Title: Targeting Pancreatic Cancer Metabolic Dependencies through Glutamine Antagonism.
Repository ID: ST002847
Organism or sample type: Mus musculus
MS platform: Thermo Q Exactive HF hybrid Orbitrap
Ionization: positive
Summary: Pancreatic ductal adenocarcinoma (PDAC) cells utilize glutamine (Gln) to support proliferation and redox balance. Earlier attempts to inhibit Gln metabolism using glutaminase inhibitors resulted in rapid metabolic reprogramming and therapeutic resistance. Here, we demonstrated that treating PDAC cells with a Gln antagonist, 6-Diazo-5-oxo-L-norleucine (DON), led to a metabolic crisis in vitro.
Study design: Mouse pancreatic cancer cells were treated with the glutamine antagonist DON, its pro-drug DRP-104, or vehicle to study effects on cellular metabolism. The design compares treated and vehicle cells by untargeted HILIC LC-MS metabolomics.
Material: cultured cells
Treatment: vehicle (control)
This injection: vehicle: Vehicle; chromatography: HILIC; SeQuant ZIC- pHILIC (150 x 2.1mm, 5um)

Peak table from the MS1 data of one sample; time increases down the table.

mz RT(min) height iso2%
763.5922 6.26 5.9e4 -
136.0336 6.26 5.3e4 -
212.8290 6.26 4.0e4 -
212.2082 6.26 3.7e4 -
121.9749 6.26 3.5e4 -
215.1386 6.29 2.2e5 -
211.1404 6.29 1.1e5 -
78.0467 6.29 7.9e4 -
212.1633 6.29 3.6e4 -
242.0992 6.31 8.1e4 -
158.1174 6.31 5.0e4 -
121.9307 6.33 1.0e5 -
121.9087 6.33 8.0e4 -
78.0238 6.33 7.5e4 -
184.0968 6.33 4.7e4 -
331.0014 6.33 3.8e4 -
152.0565 6.33 3.6e4 -
276.1257 6.33 3.6e4 -
394.1597 6.33 3.1e4 -
253.1176 6.37 3.5e4 -
216.1420 6.37 3.1e4 -
218.1383 6.40 1.3e5 -
312.1909 6.40 3.6e4 -
413.1732 6.40 3.4e4 -
434.1522 6.40 3.3e4 -
121.9318 6.42 1.1e5 -
487.7347 6.42 5.5e4 -
178.0530 6.42 3.1e4 -
74.0607 6.44 9.9e4 -
259.9816 6.44 4.9e4 -
214.1009 6.44 4.7e4 -
311.1384 6.44 3.5e4 -
412.1700 6.46 1.2e5 -
121.9551 6.46 7.3e4 -
166.0722 6.48 1.8e5 -
78.0474 6.48 7.9e4 -
121.9326 6.48 7.1e4 -
78.0368 6.48 6.8e4 -
238.0740 6.48 4.6e4 -
132.0655 6.51 1.9e5 -
212.0399 6.51 1.6e5 -
86.0606 6.51 1.0e5 -
138.0548 6.51 4.8e4 -
215.1019 6.53 3.7e4 -
112.1122 6.56 2.1e5 -
88.0761 6.56 7.7e4 -
241.1542 6.58 1.7e5 -
192.0863 6.58 1.3e5 -
78.0357 6.58 5.5e4 -
763.6006 6.58 5.2e4 -
215.0475 6.58 4.7e4 -
121.9526 6.60 9.3e4 -
174.0760 6.60 6.5e4 -
100.0396 6.60 3.6e4 -
212.0335 6.60 3.3e4 -
121.9290 6.62 1.3e5 -
78.0465 6.62 7.5e4 -
158.0811 6.62 5.7e4 -
336.1795 6.62 3.1e4 -
194.0843 6.65 1.9e5 -
215.0937 6.65 1.9e5 -
212.8276 6.65 5.3e4 -
245.0762 6.67 1.6e5 -
267.0581 6.67 1.1e5 -
78.0242 6.67 1.0e5 -
478.1451 6.67 9.9e4 -
255.1443 6.67 9.2e4 -
289.0398 6.67 5.7e4 -
201.1232 6.67 4.5e4 -
228.2068 6.67 3.9e4 -
837.6156 6.67 3.2e4 -
175.1076 6.69 1.5e5 -
121.9511 6.71 1.3e5 -
78.0230 6.71 1.3e5 -
78.0348 6.71 1.1e5 -
78.0101 6.71 5.4e4 -
121.9749 6.71 3.5e4 -
212.0383 6.74 1.8e5 -
121.9072 6.74 9.2e4 -
763.5940 6.74 6.1e4 -
121.9045 6.74 6.1e4 -
212.2063 6.74 6.0e4 -
446.1668 6.74 3.7e4 -
305.6593 6.74 3.5e4 -
127.0502 6.74 3.3e4 -
144.0806 6.76 1.9e5 -
78.0242 6.76 1.5e5 -
120.0568 6.76 8.7e4 -
166.0471 6.76 8.5e4 -
93.0703 6.76 4.0e4 -
422.1831 6.76 3.6e4 -
256.2629 6.76 3.5e4 -
121.9297 6.79 2.2e5 -
121.9085 6.79 1.7e5 -
115.0867 6.79 1.4e5 -
121.9514 6.79 1.1e5 -
110.0779 6.79 8.4e4 -
178.1175 6.79 7.1e4 -
78.0126 6.79 6.6e4 -
734.6027 6.79 4.5e4 -
212.7692 6.79 3.9e4 -
100.1124 6.79 3.5e4 -
212.1512 6.81 1.8e5 -
212.0401 6.81 1.4e5 -
78.0255 6.81 1.1e5 -
114.0728 6.81 1.0e5 -
176.1560 6.81 7.5e4 -
740.5540 6.81 6.7e4 -
199.1160 6.81 6.4e4 -
78.0379 6.81 6.3e4 -
211.9825 6.81 6.2e4 -
78.0203 6.81 5.7e4 -
96.0641 6.81 5.4e4 -
121.9244 6.81 5.1e4 -
210.0499 6.81 5.0e4 -
121.9417 6.81 4.8e4 -
77.0389 6.81 4.6e4 -
212.8287 6.81 4.2e4 -
121.9226 6.81 3.6e4 -
220.0768 6.81 3.3e4 -
149.0596 6.83 2.3e5 -
91.0546 6.83 1.8e5 -
140.0790 6.83 1.7e5 -
152.1073 6.83 1.4e5 -
121.9557 6.83 1.3e5 -
107.0493 6.83 1.2e5 -
190.0860 6.83 1.0e5 -
101.0712 6.83 8.9e4 -
98.0780 6.83 7.5e4 -
124.0868 6.83 6.9e4 -
763.5997 6.83 6.5e4 -
110.0718 6.83 6.3e4 -
754.5334 6.83 6.0e4 -
315.3000 6.83 5.0e4 -
499.2018 6.83 4.5e4 -
137.3954 6.83 4.4e4 -
200.2369 6.83 4.4e4 -
187.1076 6.83 4.4e4 -
278.2471 6.83 3.4e4 -
195.1229 6.83 3.4e4 -
114.0551 6.86 2.1e5 -
78.0361 6.86 1.7e5 -
158.0898 6.86 1.5e5 -
487.7353 6.86 1.5e5 -
121.9337 6.86 8.5e4 -
174.1065 6.86 5.2e4 -
487.5556 6.86 5.1e4 -
102.0466 6.86 4.9e4 -
289.6401 6.86 3.8e4 -
78.0816 6.86 3.5e4 -
835.6636 6.86 3.3e4 -
78.0246 6.88 2.3e5 -
131.0490 6.88 1.9e5 -
136.9870 6.88 1.4e5 -
311.1471 6.88 9.8e4 -
78.0216 6.88 8.0e4 -
129.0778 6.88 7.3e4 -
121.0779 6.88 7.0e4 -
176.0706 6.88 6.8e4 -
120.1037 6.88 4.8e4 -
93.7669 6.88 4.2e4 -
198.1235 6.88 3.7e4 -
119.0731 6.88 3.4e4 -
781.5530 6.88 3.4e4 -
836.6662 6.88 3.3e4 -
516.3123 6.91 1.3e5 -
749.6219 6.91 1.3e5 -
83.0609 6.91 9.5e4 -
88.0761 6.91 8.8e4 -
836.6118 6.91 7.7e4 -
78.0454 6.91 7.6e4 -
175.1161 6.91 7.3e4 -
78.0551 6.91 5.1e4 -
130.0861 6.91 3.8e4 -
227.1747 6.91 3.4e4 -
78.0352 6.93 2.2e5 -
487.7284 6.93 1.8e5 -
162.0759 6.93 1.4e5 -
78.0133 6.93 1.1e5 -
200.0540 6.93 1.0e5 -
136.5568 6.93 7.3e4 -
212.2064 6.93 5.1e4 -
183.0763 6.93 3.7e4 -
302.3044 6.93 3.2e4 -
136.6968 6.95 1.7e5 -
137.3956 6.95 1.6e5 -
78.0586 6.95 1.3e5 -
296.0686 6.95 1.2e5 -
121.8862 6.95 1.1e5 -
121.9756 6.95 1.0e5 -
487.9073 6.95 6.8e4 -
78.0015 6.95 6.0e4 -
120.0193 6.95 5.9e4 -
487.5484 6.95 5.5e4 -
121.8644 6.95 5.3e4 -
656.2509 6.95 4.6e4 -
67.0294 6.95 4.1e4 -
129.1386 6.95 4.1e4 -
160.0617 6.95 3.7e4 -
109.1014 6.95 3.4e4 -
